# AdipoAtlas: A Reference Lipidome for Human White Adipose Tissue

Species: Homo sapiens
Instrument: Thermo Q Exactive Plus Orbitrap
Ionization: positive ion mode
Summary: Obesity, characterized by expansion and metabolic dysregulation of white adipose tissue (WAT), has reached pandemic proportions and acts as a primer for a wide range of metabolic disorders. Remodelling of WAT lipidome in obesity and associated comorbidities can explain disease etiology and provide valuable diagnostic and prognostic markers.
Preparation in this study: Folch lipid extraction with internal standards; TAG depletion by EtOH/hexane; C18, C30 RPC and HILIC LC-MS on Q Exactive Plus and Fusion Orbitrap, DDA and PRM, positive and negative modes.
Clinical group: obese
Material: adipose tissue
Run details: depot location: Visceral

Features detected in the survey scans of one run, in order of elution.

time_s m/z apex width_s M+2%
405 772.525 1.2e6 3 13
405 186.995 1.1e6 2 -
405 268.998 8.8e5 3 -
405 838.554 7.1e5 2 -
405 836.537 6.0e5 3 -
405 769.052 4.5e5 3 -
406 184.073 1.8e6 3 -
406 749.626 5.8e5 3 -
406 156.077 5.7e5 4 -
406 165.077 1.8e6 3 -
406 175.098 7.0e5 5 -
408 719.577 2.1e6 4 -
408 184.073 1.0e6 4 -
408 771.607 5.7e5 3 -
408 734.534 5.0e5 6 -
409 386.762 5.0e5 3 -
409 399.770 4.8e5 3 -
410 186.995 2.8e6 2 -
410 216.085 2.4e6 4 -
410 159.970 1.4e6 9 -
410 175.985 9.6e5 4 -
410 236.071 8.3e5 4 -
410 768.551 6.0e5 5 -
410 769.556 5.0e5 3 -
410 268.998 3.1e6 2 -
410 742.572 2.4e6 5 -
410 784.585 1.9e6 5 -
410 165.051 1.9e6 7 -
410 788.617 1.7e6 6 -
410 748.622 1.3e6 5 -
410 297.092 1.1e6 5 -
410 742.536 9.8e5 4 -
410 202.969 9.5e5 3 -
410 762.601 8.7e5 3 -
410 284.972 8.5e5 2 -
410 185.959 8.0e5 3 -
410 692.522 7.7e5 5 -
410 164.921 7.6e5 3 -
410 772.525 7.4e5 3 -
410 808.583 6.3e5 7 -
